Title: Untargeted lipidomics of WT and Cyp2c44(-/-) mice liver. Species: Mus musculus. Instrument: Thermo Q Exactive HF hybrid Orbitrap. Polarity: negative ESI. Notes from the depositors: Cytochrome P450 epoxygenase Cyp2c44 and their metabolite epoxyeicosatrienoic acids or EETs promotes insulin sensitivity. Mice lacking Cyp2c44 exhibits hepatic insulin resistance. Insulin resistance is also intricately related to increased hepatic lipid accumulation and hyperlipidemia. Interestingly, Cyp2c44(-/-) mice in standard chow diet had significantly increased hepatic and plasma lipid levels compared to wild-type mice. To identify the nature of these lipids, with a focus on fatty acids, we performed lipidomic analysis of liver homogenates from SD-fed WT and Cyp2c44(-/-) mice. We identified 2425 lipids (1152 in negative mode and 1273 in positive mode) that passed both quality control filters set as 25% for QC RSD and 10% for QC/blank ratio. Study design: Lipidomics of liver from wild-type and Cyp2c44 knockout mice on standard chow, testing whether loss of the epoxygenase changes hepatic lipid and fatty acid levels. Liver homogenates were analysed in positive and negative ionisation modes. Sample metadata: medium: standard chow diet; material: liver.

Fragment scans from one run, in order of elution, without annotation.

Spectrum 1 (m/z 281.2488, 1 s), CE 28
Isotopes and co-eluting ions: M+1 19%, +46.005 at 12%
215.1752 [0.6], 281.2491 [100.0]

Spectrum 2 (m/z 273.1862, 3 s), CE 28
50.9740 [38.1], 59.0141 [66.9], 73.0289 [51.2], 99.0456 [61.1], 175.1496 [62.4], 213.8429 [84.2], 213.8656 [100.0], 227.2019 [91.1], 235.8122 [46.8], 273.1837 [95.3]

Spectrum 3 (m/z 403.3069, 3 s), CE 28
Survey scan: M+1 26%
58.9448 [50.0], 60.1338 [54.3], 61.8226 [63.5], 65.8161 [59.5], 71.3619 [55.2], 79.6554 [59.8], 126.1562 [59.4], 217.3815 [100.0], 270.5674 [56.7], 312.6136 [65.8]

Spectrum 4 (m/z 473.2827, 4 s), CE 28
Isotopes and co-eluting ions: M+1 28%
50.0246 [3.4], 91.0104 [3.4], 112.0977 [3.6], 217.1595 [5.1], 217.1812 [3.9], 300.9590 [4.3], 343.8204 [3.6], 385.2016 [3.5], 435.8572 [3.6], 473.2833 [100.0]

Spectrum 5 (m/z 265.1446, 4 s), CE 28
173.9905 [24.4], 265.1446 [100.0]

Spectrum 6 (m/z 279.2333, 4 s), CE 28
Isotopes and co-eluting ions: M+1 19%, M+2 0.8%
216.2337 [0.6], 279.2335 [100.0]

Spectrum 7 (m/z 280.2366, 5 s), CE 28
70.0581 [1.1], 70.0618 [1.0], 133.8530 [0.6], 181.0510 [0.7], 195.1407 [0.7], 214.7905 [1.6], 280.2368 [100.0]

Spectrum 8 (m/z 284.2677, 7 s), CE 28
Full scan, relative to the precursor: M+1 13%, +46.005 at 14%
148.0379 [1.4], 178.1543 [1.6], 215.2059 [3.4], 267.0798 [1.7], 267.1981 [2.7], 284.2680 [100.0]

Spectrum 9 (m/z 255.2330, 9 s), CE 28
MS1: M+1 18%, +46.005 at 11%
63.8074 [1.1], 255.2333 [100.0]

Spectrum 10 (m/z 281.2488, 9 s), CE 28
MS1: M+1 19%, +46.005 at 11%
215.1780 [0.7], 281.2492 [100.0]

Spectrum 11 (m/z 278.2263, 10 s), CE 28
117.1321 [52.9], 132.8253 [52.2], 217.1781 [100.0]

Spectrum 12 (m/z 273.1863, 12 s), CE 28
57.0347 [49.3], 59.0141 [81.1], 99.0455 [65.1], 120.9258 [40.9], 175.1488 [61.4], 227.2016 [91.8], 261.1889 [51.5], 273.1833 [100.0]

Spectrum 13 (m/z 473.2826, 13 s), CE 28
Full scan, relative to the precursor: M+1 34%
63.0574 [2.9], 76.9021 [3.7], 223.8909 [3.2], 300.9659 [5.8], 473.2834 [100.0]

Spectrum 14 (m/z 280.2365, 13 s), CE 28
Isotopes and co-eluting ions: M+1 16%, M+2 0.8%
70.0581 [1.1], 70.0618 [0.7], 94.1306 [0.5], 128.9742 [0.6], 214.7860 [1.9], 262.2281 [0.7], 280.2369 [100.0]

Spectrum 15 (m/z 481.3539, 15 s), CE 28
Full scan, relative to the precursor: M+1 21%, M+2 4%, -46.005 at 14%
156.9176 [72.8], 197.9160 [67.1], 200.7897 [66.9], 217.9363 [100.0]

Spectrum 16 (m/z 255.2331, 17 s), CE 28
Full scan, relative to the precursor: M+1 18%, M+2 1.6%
255.1687 [0.8], 255.2079 [1.9], 255.2331 [100.0], 255.3122 [0.7]

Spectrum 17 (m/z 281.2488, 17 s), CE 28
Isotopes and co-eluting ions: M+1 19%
70.3107 [1.0], 281.2490 [100.0]

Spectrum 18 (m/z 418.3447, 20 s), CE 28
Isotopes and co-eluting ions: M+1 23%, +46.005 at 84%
61.9883 [17.2], 104.1307 [14.5], 213.0793 [70.0], 236.7668 [14.0], 300.9527 [26.2], 300.9839 [16.3], 342.8605 [15.1], 382.3232 [19.8], 400.3311 [24.7], 418.3464 [100.0]

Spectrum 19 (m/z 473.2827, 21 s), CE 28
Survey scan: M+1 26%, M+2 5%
66.0155 [1.1], 214.7608 [3.0], 300.9712 [1.8], 421.1174 [1.4], 473.2831 [100.0]

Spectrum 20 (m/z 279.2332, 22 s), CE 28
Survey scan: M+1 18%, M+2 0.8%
69.8067 [1.1], 279.2333 [100.0]

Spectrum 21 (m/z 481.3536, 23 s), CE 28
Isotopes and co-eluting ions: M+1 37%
55.5638 [23.8], 56.1428 [22.7], 85.0908 [24.9], 94.1363 [25.0], 173.2433 [23.6], 214.1835 [100.0], 300.9702 [58.6], 309.4645 [26.2], 405.6435 [27.8]

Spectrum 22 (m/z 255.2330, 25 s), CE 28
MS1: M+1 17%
63.8074 [1.0], 255.2333 [100.0]

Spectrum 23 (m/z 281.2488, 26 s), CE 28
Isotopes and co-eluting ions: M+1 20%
217.1990 [0.5], 281.2491 [100.0]

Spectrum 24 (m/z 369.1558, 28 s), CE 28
80.8763 [51.7], 87.0456 [43.0], 97.0875 [39.3], 217.2030 [100.0], 302.9187 [47.1]

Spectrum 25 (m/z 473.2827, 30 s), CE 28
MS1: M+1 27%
117.1160 [1.4], 214.7647 [2.7], 300.9674 [2.1], 307.7817 [1.4], 473.2830 [100.0]

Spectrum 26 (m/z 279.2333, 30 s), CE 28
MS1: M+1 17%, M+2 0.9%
279.1228 [0.7], 279.1598 [1.4], 279.2334 [100.0], 279.3266 [0.5]

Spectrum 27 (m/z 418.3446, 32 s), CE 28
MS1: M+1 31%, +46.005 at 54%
214.0130 [39.5], 298.3405 [14.8], 300.9469 [16.8], 300.9816 [21.1], 382.3199 [22.2], 400.3332 [16.5], 418.3423 [100.0]

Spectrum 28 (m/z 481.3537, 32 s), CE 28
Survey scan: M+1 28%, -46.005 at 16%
100.9478 [59.3], 105.0680 [42.7], 138.9052 [46.4], 195.1566 [53.0], 214.1970 [100.0], 300.9587 [80.2], 420.1444 [45.2]

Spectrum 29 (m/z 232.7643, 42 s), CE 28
132.8681 [72.9], 134.8657 [100.0], 159.0662 [3.4], 176.9420 [2.4], 232.7638 [44.4]

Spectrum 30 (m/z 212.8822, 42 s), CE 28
68.9949 [6.5], 112.9859 [19.8], 118.8955 [37.8], 141.8950 [3.6], 151.1129 [3.4], 168.8922 [7.9], 168.9896 [100.0], 169.0872 [4.2], 169.1235 [4.5], 212.8816 [24.3]

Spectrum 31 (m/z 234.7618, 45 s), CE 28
97.0422 [2.4], 128.0402 [2.2], 132.8682 [14.2], 134.8657 [100.0], 136.8629 [37.2], 191.1803 [2.2], 234.7615 [36.2]

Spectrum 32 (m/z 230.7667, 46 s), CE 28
57.0350 [2.8], 59.0141 [9.2], 73.0284 [2.6], 97.0659 [2.6], 132.8682 [100.0], 184.9506 [19.5], 216.1571 [2.9], 216.1764 [3.6], 220.8696 [3.1], 230.7667 [20.9]

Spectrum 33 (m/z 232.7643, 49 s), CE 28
99.9262 [4.2], 100.9336 [3.9], 132.8682 [73.7], 134.8657 [100.0], 157.9314 [3.9], 175.9422 [4.5], 186.9334 [4.0], 187.9406 [3.6], 188.9434 [3.6], 232.7640 [43.3]

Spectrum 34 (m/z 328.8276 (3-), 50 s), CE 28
94.9174 [26.4], 112.9860 [8.9], 136.9101 [19.0], 138.9072 [100.0], 143.0713 [19.5], 180.8999 [17.5], 182.8963 [74.6], 217.2040 [6.8], 283.2617 [7.9], 284.2488 [11.5]

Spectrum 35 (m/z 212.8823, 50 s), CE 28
68.9950 [4.1], 112.9860 [15.5], 118.8954 [32.0], 139.1129 [2.1], 151.1132 [2.6], 168.8920 [4.1], 168.9897 [100.0], 169.0871 [3.7], 169.1234 [4.0], 212.8819 [16.0]

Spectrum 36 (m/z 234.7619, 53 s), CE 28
61.9880 [2.8], 106.8590 [3.0], 132.8683 [18.3], 134.8657 [100.0], 136.8631 [39.7], 191.1086 [3.3], 217.2130 [4.3], 234.7622 [42.1]

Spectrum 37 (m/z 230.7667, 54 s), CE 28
59.0140 [7.2], 87.0087 [3.7], 125.8732 [5.0], 132.8681 [100.0], 143.0719 [3.2], 181.8972 [3.4], 184.9502 [13.7], 187.9414 [4.1], 214.9729 [5.4], 230.7666 [26.9]

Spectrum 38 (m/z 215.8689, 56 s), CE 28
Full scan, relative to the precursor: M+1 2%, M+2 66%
59.0140 [3.0], 73.0288 [2.2], 124.8913 [2.3], 125.8736 [100.0], 126.8816 [2.7], 153.1285 [2.3], 157.8636 [14.2], 171.1030 [4.6], 188.8934 [3.1], 197.1179 [2.9]

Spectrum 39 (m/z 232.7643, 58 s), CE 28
99.9265 [3.7], 129.9367 [4.7], 132.8682 [75.5], 134.8658 [100.0], 157.9320 [5.1], 175.9416 [6.5], 176.9425 [4.8], 187.9413 [6.7], 188.9417 [4.4], 232.7643 [40.7]

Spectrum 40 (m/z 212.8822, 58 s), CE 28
68.9949 [3.6], 112.9860 [12.1], 118.8955 [26.8], 151.1133 [2.2], 168.8928 [4.6], 168.9897 [100.0], 169.0872 [3.6], 169.1235 [3.4], 195.1042 [2.1], 212.8820 [14.5]

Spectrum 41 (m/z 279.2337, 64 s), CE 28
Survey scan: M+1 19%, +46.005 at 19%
62.9978 [1.5], 279.2334 [100.0]

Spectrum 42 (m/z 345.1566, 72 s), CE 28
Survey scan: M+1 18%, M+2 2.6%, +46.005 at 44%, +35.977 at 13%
57.0348 [16.8], 59.0140 [21.2], 87.0086 [36.9], 97.0195 [12.6], 97.0659 [14.2], 112.9858 [18.4], 116.9123 [11.9], 217.9656 [20.3], 331.9962 [13.0], 345.1539 [100.0]

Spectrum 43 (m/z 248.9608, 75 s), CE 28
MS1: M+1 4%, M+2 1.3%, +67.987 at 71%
112.9861 [100.0]

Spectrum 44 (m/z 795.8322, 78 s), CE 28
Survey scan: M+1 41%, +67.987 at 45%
102.9571 [21.7], 112.9861 [100.0], 180.9733 [13.8], 238.9308 [13.3], 248.9609 [28.1], 300.9534 [8.7], 300.9896 [4.3], 306.9200 [13.7], 316.9509 [15.1], 384.9350 [7.6]

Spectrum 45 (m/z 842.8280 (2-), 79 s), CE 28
180.9735 [33.4], 248.9608 [100.0], 298.8879 [11.7], 300.9645 [11.9], 316.9489 [65.7], 384.9369 [34.1], 452.9239 [22.5], 520.9121 [16.0], 570.8354 [11.3], 588.8967 [11.5]

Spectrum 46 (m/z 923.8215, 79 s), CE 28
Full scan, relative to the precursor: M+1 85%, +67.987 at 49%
102.9572 [22.8], 112.9860 [100.0], 180.9738 [12.9], 213.0564 [18.8], 238.9311 [17.6], 248.9611 [41.9], 300.9751 [7.7], 306.9187 [15.6], 316.9487 [16.9], 384.9353 [11.0]

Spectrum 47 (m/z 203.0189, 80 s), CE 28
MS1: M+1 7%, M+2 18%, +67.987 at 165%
92.0258 [3.6], 135.0316 [100.0], 136.0360 [2.1]

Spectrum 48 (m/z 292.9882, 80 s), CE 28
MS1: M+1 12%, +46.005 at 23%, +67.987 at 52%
89.0245 [9.6], 112.9859 [5.4], 157.0133 [100.0], 157.0372 [4.7], 225.0010 [71.1], 292.9904 [5.6]

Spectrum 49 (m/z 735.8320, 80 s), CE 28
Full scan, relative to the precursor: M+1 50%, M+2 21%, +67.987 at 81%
102.9571 [19.1], 112.9860 [100.0], 124.0076 [14.7], 180.9735 [11.0], 191.9957 [23.7], 238.9322 [11.2], 248.9610 [22.8], 300.9528 [13.5], 306.9197 [9.7], 316.9494 [14.7]

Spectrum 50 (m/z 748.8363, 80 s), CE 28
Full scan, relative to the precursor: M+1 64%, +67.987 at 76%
102.9573 [31.5], 104.9543 [19.9], 112.9860 [100.0], 180.9738 [14.3], 238.9315 [9.5], 248.9612 [27.5], 300.9786 [8.6], 306.9183 [9.2], 316.9484 [17.8], 384.9368 [7.9]

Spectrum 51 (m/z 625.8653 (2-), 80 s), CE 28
102.9571 [34.8], 112.9860 [100.0], 180.9734 [12.2], 215.8554 [7.5], 238.9317 [21.5], 248.9605 [35.2], 292.9881 [9.5], 306.9195 [14.9], 316.9482 [18.0], 374.9073 [9.9]

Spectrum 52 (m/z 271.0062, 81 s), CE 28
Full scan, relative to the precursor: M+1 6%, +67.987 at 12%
59.0141 [3.6], 87.0089 [3.6], 112.9858 [3.1], 135.0316 [100.0], 203.0190 [21.1], 203.0822 [4.4]

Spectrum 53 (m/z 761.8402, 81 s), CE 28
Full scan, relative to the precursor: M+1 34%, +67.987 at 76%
102.9571 [27.7], 112.9860 [100.0], 180.9738 [11.5], 217.1550 [4.8], 238.9322 [12.6], 248.9604 [29.5], 306.9197 [12.3], 316.9488 [11.5], 374.9075 [5.7], 384.9352 [7.7]

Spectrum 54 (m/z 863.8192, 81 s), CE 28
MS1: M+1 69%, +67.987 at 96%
102.9571 [17.3], 112.9860 [100.0], 180.9742 [12.4], 215.0520 [6.2], 238.9318 [11.3], 248.9610 [25.3], 306.9183 [9.1], 316.9476 [17.1], 374.9057 [4.4], 384.9367 [5.0]

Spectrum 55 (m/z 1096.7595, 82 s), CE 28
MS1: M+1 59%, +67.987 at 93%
102.9571 [10.4], 112.9861 [100.0], 180.9741 [19.2], 215.2141 [10.3], 215.2362 [18.0], 248.9605 [40.6], 300.9775 [10.5], 316.9489 [21.3], 452.9196 [8.7], 656.8884 [8.4]

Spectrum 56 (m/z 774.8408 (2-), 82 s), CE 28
112.9860 [100.0], 180.9733 [18.7], 230.9001 [9.8], 248.9605 [57.3], 298.8873 [8.6], 316.9486 [39.6], 384.9361 [18.9], 452.9245 [11.0], 502.8495 [7.7], 520.9122 [7.9]

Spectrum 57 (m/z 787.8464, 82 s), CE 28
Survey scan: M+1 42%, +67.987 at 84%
102.9573 [30.9], 112.9860 [100.0], 180.9727 [11.0], 238.9310 [12.6], 248.9610 [33.9], 300.9815 [10.2], 306.9190 [10.3], 316.9482 [15.9], 374.9079 [6.6], 384.9352 [5.7]

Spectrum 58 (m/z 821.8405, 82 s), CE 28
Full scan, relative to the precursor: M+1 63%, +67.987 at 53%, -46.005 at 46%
102.9571 [28.4], 112.9861 [100.0], 180.9733 [14.2], 217.2335 [9.1], 238.9326 [13.1], 248.9608 [31.6], 300.9774 [6.4], 306.9190 [11.8], 316.9492 [21.8], 384.9371 [8.6]

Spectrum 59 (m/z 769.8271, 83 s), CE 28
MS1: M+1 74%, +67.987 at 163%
102.9572 [21.5], 112.9860 [100.0], 180.9727 [16.2], 225.0002 [13.3], 238.9321 [12.3], 248.9606 [28.1], 292.9884 [14.0], 300.9743 [21.8], 306.9192 [10.6], 316.9471 [16.5]

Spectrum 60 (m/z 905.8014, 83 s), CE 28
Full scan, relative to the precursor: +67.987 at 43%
102.9573 [12.6], 112.9860 [100.0], 180.9741 [8.8], 238.9317 [14.3], 248.9604 [30.6], 300.9675 [16.1], 306.9215 [12.4], 316.9491 [14.9], 384.9347 [7.8], 661.3688 [8.3]

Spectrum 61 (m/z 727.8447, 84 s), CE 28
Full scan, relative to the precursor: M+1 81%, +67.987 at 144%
102.9569 [20.2], 112.9861 [100.0], 132.1586 [6.4], 174.0932 [6.3], 180.9736 [8.2], 217.2245 [11.2], 230.0984 [6.9], 238.9294 [5.9], 248.9611 [28.4], 316.9459 [11.4]

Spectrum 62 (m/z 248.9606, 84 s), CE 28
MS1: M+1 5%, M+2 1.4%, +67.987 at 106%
112.9860 [100.0]

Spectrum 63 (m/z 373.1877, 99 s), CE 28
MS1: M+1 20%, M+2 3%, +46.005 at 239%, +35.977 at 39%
57.0348 [55.4], 59.0141 [53.3], 71.0132 [20.2], 73.0290 [25.6], 87.0089 [100.0], 95.0504 [22.5], 97.0663 [43.7], 99.0455 [34.9], 113.0614 [30.9], 143.0720 [39.4]

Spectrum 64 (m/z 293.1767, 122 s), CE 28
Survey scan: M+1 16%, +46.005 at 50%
71.0132 [8.1], 125.0613 [2.8], 192.1150 [3.2], 220.1472 [29.8], 221.1551 [95.7], 236.1058 [100.0], 237.1097 [3.5], 249.1508 [2.4], 249.1861 [24.8], 293.1771 [54.7]

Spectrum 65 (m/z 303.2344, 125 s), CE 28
57.0348 [16.3], 59.0142 [20.2], 71.0130 [7.7], 73.0287 [5.6], 87.0090 [11.3], 158.9792 [16.7], 217.2648 [8.7], 257.1396 [5.6], 259.2411 [11.7], 303.2343 [100.0]

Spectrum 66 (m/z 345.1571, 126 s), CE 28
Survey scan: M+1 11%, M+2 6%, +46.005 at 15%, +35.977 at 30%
57.0347 [36.2], 59.0140 [23.7], 87.0087 [56.7], 99.0452 [28.7], 112.9860 [31.9], 143.0724 [26.3], 280.9824 [29.6], 299.1520 [27.1], 300.9533 [27.8], 345.1546 [100.0]

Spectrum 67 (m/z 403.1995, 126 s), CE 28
57.0349 [52.4], 61.9882 [100.0], 87.0087 [40.1], 97.0662 [47.6], 112.9859 [76.2], 113.0614 [81.3], 214.8123 [56.4], 214.8345 [52.1], 300.9726 [40.9], 403.2000 [67.7]

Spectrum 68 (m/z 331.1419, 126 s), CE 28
57.0347 [86.9], 59.0139 [100.0], 64.9929 [47.7], 87.0086 [67.5], 99.0456 [98.4], 112.9856 [94.8], 216.9154 [69.3], 227.7953 [44.1], 300.9688 [47.0], 331.1371 [76.4]

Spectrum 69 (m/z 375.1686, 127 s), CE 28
57.0345 [48.3], 59.0142 [53.3], 61.9880 [75.8], 87.0087 [100.0], 96.9120 [50.4], 97.0652 [53.2], 113.0611 [69.5], 300.9692 [100.0], 329.1609 [86.3], 353.4352 [47.6]

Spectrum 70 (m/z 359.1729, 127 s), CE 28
54.0594 [39.9], 57.0345 [60.7], 59.0141 [100.0], 87.0088 [79.7], 95.0503 [46.7], 97.0662 [49.3], 112.9853 [75.2], 290.7102 [43.2], 313.1669 [73.5], 359.1739 [79.3]

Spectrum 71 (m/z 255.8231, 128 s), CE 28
217.8510 [2.1], 219.8458 [100.0], 255.8225 [5.8]

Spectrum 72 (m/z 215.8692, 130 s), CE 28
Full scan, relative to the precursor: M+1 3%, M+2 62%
59.0142 [2.2], 125.8735 [100.0], 126.8813 [3.3], 157.8633 [14.7], 170.8710 [3.1], 171.1025 [3.6], 177.9035 [12.3]

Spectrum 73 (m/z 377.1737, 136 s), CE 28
50.0303 [17.6], 57.0347 [21.5], 61.9883 [36.7], 68.0108 [18.4], 199.1340 [100.0], 215.9417 [47.2], 255.2630 [16.7], 300.9620 [23.8], 341.2353 [32.7]

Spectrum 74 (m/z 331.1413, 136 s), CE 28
57.0349 [64.9], 59.0141 [74.0], 87.0089 [87.3], 99.0455 [100.0], 112.9859 [93.8], 148.9501 [81.5], 176.9366 [45.5], 216.2453 [58.4], 216.2664 [58.5], 331.1393 [60.4]

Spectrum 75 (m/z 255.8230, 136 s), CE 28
219.8457 [100.0], 255.8226 [5.5]

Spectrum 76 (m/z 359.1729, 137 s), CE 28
59.0141 [100.0], 71.0495 [49.2], 87.0092 [48.8], 97.0659 [69.9], 112.9859 [87.1], 213.9382 [91.1], 213.9625 [63.9], 300.9643 [78.7], 313.1674 [87.5], 359.1732 [82.4]

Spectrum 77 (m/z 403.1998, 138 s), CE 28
57.0347 [55.7], 61.9882 [100.0], 68.9945 [40.9], 87.0090 [44.2], 97.0662 [50.8], 112.9856 [96.1], 113.0606 [37.5], 216.2118 [62.4], 357.1931 [41.9], 403.1955 [94.0]

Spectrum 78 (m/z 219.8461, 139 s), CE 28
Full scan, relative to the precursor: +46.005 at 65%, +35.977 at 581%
54.9613 [0.8], 94.0531 [0.7], 101.1386 [0.7], 129.8579 [0.7], 129.8673 [3.8], 160.8423 [2.5], 184.8780 [1.4], 201.8353 [1.3], 217.2634 [1.2], 219.8458 [100.0]

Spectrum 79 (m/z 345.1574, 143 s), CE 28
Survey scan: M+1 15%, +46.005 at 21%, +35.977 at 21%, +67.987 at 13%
57.0347 [22.1], 59.0142 [31.1], 87.0086 [51.2], 97.0662 [32.3], 99.0454 [28.2], 112.9862 [37.7], 214.8791 [60.3], 223.8113 [20.8], 300.9670 [32.1], 345.1554 [100.0]

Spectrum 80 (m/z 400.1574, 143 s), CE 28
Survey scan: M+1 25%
61.9882 [28.2], 68.9949 [23.4], 99.9259 [100.0], 100.9339 [60.7], 112.9856 [25.4], 115.9209 [48.4], 116.9287 [31.5], 124.0070 [29.5], 300.9640 [73.2], 355.1593 [67.3]

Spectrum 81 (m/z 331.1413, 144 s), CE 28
57.0347 [40.0], 59.0141 [76.3], 68.9951 [47.7], 87.0091 [61.0], 99.0454 [100.0], 99.9265 [55.6], 112.9853 [79.7], 216.2549 [79.1], 294.1332 [38.2], 300.9640 [70.2]

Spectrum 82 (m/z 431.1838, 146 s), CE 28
57.0348 [52.4], 61.9882 [95.1], 68.9950 [44.5], 87.0083 [63.0], 97.0659 [72.8], 99.9262 [53.3], 112.9855 [100.0], 217.2584 [50.4], 355.1697 [59.7], 431.1822 [94.1]

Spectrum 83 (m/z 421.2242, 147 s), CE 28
55.0856 [32.6], 61.9882 [100.0], 112.9862 [68.0], 216.2028 [59.1], 273.2747 [32.7], 300.9741 [58.5], 346.2969 [39.6]

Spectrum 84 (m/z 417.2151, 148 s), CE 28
61.9881 [89.0], 99.9257 [40.0], 101.0614 [41.4], 111.9527 [28.7], 112.9855 [100.0], 139.0308 [30.3], 221.7926 [34.4], 300.9552 [57.1]

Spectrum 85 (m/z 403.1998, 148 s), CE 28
57.0346 [48.6], 60.9526 [39.5], 61.9881 [70.6], 87.0087 [45.7], 97.0662 [48.6], 99.0447 [44.1], 112.9859 [100.0], 113.0613 [60.4], 216.1530 [77.2], 403.2002 [86.5]

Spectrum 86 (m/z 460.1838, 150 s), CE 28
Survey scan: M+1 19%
61.9882 [100.0], 68.9950 [4.6], 99.9260 [5.1], 100.9341 [4.0], 112.9857 [8.9], 121.9819 [4.0], 213.0061 [19.4], 300.9438 [7.5], 300.9800 [8.7]

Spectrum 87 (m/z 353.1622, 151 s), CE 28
59.0139 [41.2], 101.0609 [52.1], 116.9288 [44.4], 124.0074 [53.2], 216.0654 [70.9], 221.1569 [61.3], 250.0827 [44.8], 263.1659 [79.2], 309.2433 [100.0], 353.1577 [76.6]

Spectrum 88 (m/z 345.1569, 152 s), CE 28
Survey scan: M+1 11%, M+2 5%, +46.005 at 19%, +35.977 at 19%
57.0346 [39.6], 59.0140 [32.0], 97.0660 [34.6], 99.0457 [28.0], 113.0611 [26.8], 143.0724 [30.7], 188.9304 [28.7], 214.1330 [85.9], 300.9762 [34.4], 345.1566 [100.0]

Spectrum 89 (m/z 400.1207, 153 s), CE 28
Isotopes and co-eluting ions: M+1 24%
99.9262 [100.0], 100.9339 [73.8], 112.9862 [18.9], 115.9207 [43.5], 116.9290 [31.0], 144.9237 [31.9], 213.8728 [29.7], 300.9616 [24.0], 355.1175 [45.0], 355.1607 [24.7]

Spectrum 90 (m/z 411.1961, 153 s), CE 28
57.0348 [44.9], 59.0142 [73.9], 71.0125 [41.3], 99.0452 [41.0], 99.9256 [85.0], 100.9334 [44.9], 112.9858 [63.7], 116.9284 [100.0], 158.9792 [66.3], 217.2611 [67.4]

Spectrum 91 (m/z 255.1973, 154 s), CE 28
57.0348 [1.5], 87.0089 [1.8], 116.9292 [1.1], 211.1340 [1.2], 216.2564 [1.2], 219.8458 [53.7], 255.1969 [100.0]

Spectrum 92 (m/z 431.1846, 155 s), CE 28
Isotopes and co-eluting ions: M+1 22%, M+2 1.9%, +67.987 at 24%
61.9882 [63.0], 68.9948 [27.1], 87.0086 [45.5], 95.0502 [26.1], 112.9855 [55.2], 158.9775 [36.5], 217.0679 [30.1], 300.9676 [33.9], 385.1830 [36.4], 431.1796 [100.0]

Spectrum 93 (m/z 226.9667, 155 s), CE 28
59.0140 [4.6], 83.0499 [6.2], 87.0086 [6.1], 112.9860 [12.9], 114.9888 [8.7], 130.9840 [80.3], 158.9788 [100.0], 183.1023 [7.0], 183.1393 [10.4], 209.1178 [5.5]

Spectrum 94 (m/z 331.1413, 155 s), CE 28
57.0349 [47.2], 59.0140 [53.4], 87.0087 [67.9], 99.0453 [100.0], 112.9856 [88.8], 113.0620 [41.8], 215.8499 [67.4], 217.1585 [56.2], 269.1909 [43.6], 331.1399 [48.0]

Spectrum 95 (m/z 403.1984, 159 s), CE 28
61.9881 [71.4], 68.9949 [45.7], 87.0088 [48.3], 99.9261 [100.0], 100.9265 [52.1], 112.9860 [91.8], 215.1577 [50.0], 300.9694 [36.2], 357.1927 [35.2], 403.1998 [77.1]

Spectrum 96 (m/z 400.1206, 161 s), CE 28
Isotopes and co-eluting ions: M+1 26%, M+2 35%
68.9950 [17.2], 99.9261 [100.0], 100.9339 [72.5], 112.9860 [28.0], 115.9211 [37.7], 116.9290 [26.6], 144.9237 [36.9], 300.9559 [13.7], 355.1195 [39.1], 355.1660 [14.8]

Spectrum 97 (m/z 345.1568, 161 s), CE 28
57.0348 [44.8], 87.0090 [49.8], 97.0662 [36.6], 99.0453 [32.0], 99.9268 [40.2], 112.9861 [70.0], 116.9292 [35.7], 235.0118 [33.6], 299.1510 [46.8], 345.1584 [100.0]

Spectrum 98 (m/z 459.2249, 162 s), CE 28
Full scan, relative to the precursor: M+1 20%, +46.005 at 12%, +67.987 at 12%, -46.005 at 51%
61.9882 [42.8], 68.9949 [42.9], 99.9258 [26.0], 100.9340 [23.3], 112.9858 [100.0], 115.9213 [19.4], 192.9243 [21.6], 300.9442 [23.6], 300.9760 [19.2], 459.2286 [25.7]

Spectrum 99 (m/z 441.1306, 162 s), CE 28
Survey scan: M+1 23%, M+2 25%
57.0350 [3.5], 59.0142 [12.1], 68.9949 [35.6], 112.9861 [100.0], 125.0188 [3.7], 300.9761 [5.1], 395.1901 [3.8]

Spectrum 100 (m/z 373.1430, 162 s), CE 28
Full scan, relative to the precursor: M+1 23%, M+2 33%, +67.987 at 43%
57.0349 [34.8], 59.0140 [43.7], 68.9951 [53.0], 80.9748 [40.5], 87.0088 [35.8], 100.9340 [40.2], 112.9859 [67.0], 209.0660 [34.9], 247.1701 [44.7], 373.1445 [100.0]

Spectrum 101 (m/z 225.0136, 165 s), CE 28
57.0349 [4.0], 68.9949 [26.8], 112.9860 [100.0], 137.0972 [3.5], 157.8378 [2.2], 181.0870 [3.6], 181.1239 [5.2], 181.1604 [9.7], 207.1019 [4.4], 214.9076 [7.3]

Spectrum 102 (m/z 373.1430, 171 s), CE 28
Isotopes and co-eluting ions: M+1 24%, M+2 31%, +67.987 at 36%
59.0142 [54.2], 61.9881 [51.8], 87.0087 [64.6], 112.9859 [100.0], 115.9682 [39.7], 121.0664 [92.6], 162.0686 [82.3], 217.2740 [66.2], 368.7418 [38.4], 373.1436 [47.7]

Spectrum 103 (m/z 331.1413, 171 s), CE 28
57.0349 [49.7], 59.0142 [69.5], 87.0087 [32.9], 99.0458 [73.7], 112.9863 [70.3], 213.9850 [100.0], 214.0069 [35.2], 287.2018 [38.2], 300.9763 [53.9], 331.1393 [47.7]

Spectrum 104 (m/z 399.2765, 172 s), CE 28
59.0141 [25.7], 87.0091 [14.6], 99.9260 [33.4], 100.9340 [17.6], 112.9859 [34.0], 115.9210 [15.2], 116.9290 [15.2], 144.9235 [13.1], 355.1597 [14.4], 399.2778 [100.0]

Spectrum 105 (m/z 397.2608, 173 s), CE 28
59.0141 [30.1], 99.9259 [23.0], 112.9862 [18.6], 173.9183 [15.0], 216.2262 [36.7], 311.2231 [49.1], 397.2561 [100.0]

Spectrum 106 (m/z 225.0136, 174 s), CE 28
68.9949 [34.0], 87.0087 [3.5], 112.9861 [100.0], 137.0970 [4.3], 179.0565 [3.5], 181.0872 [2.4], 181.1233 [3.3], 192.9768 [2.7], 207.1023 [3.5], 215.8619 [5.3]

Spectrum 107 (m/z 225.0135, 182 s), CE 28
57.0348 [2.2], 59.0141 [2.3], 68.9949 [28.6], 87.0092 [2.4], 112.9860 [100.0], 137.0976 [2.4], 181.0883 [2.6], 181.1238 [2.5], 181.1605 [2.2], 207.1033 [2.9]

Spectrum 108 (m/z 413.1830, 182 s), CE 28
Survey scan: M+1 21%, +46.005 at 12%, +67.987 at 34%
57.0345 [43.0], 59.0142 [33.3], 59.0785 [36.4], 87.0089 [35.6], 99.9258 [36.3], 100.9339 [56.6], 112.9859 [100.0], 116.9291 [37.4], 217.2664 [63.1], 369.1375 [37.1]

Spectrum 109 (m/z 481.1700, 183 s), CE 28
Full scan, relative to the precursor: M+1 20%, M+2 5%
57.0349 [6.0], 59.0142 [4.8], 61.9882 [9.2], 68.9948 [37.5], 112.9859 [100.0], 226.2226 [4.9], 300.9693 [10.0]

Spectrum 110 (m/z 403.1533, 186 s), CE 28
57.0347 [37.0], 68.9951 [34.4], 87.0088 [43.1], 99.9263 [31.8], 111.0818 [36.7], 112.9859 [100.0], 153.0695 [31.7], 215.0253 [43.6], 215.0467 [79.2], 300.9436 [36.1]

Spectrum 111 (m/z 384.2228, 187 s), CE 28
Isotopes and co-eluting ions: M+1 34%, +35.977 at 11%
68.9949 [2.0], 79.9569 [4.8], 80.9648 [2.1], 99.9263 [1.6], 106.9812 [2.3], 112.9859 [5.3], 215.9451 [2.4], 288.0066 [1.4], 367.2952 [1.4], 384.2223 [100.0]

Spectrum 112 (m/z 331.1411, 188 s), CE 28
57.0350 [44.4], 59.0141 [77.2], 83.9711 [46.9], 87.0089 [42.8], 93.9338 [43.3], 99.0453 [88.5], 112.9858 [100.0], 204.1827 [50.0], 247.8442 [46.5], 331.1385 [67.4]

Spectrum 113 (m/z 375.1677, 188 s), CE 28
57.0349 [50.7], 62.9133 [40.9], 87.0088 [60.8], 97.0659 [37.0], 112.9855 [69.8], 131.9299 [40.7], 143.0722 [59.9], 217.2688 [73.5], 329.1609 [100.0], 375.1647 [64.6]

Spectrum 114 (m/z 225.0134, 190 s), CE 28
59.0141 [2.1], 68.9949 [30.9], 112.9860 [100.0], 137.0973 [3.7], 163.1143 [2.1], 179.0558 [3.2], 181.1234 [3.3], 181.1615 [2.1], 207.1025 [3.9], 217.2714 [3.3]

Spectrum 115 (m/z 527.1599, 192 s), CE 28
59.0141 [36.4], 61.9882 [37.9], 68.9949 [31.0], 100.9337 [100.0], 112.9860 [95.1], 115.9209 [69.9], 158.9761 [64.6], 160.9778 [22.9], 213.9887 [54.2], 300.9681 [44.2]

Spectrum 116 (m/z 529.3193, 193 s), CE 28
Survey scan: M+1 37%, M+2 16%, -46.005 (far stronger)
61.9880 [13.8], 68.9949 [21.9], 76.9260 [12.0], 110.8754 [12.8], 112.9860 [62.2], 483.3124 [100.0]

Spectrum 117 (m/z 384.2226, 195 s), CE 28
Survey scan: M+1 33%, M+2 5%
68.9950 [2.6], 79.9571 [4.4], 112.9861 [6.1], 300.9591 [2.4], 322.2857 [3.4], 384.2233 [100.0]

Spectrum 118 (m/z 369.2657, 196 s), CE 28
87.0091 [9.8], 112.9860 [9.6], 116.9289 [9.5], 215.0343 [13.2], 300.9640 [10.2], 311.2246 [11.3], 323.2600 [10.1], 351.2513 [7.5], 351.2938 [7.4], 369.2614 [100.0]
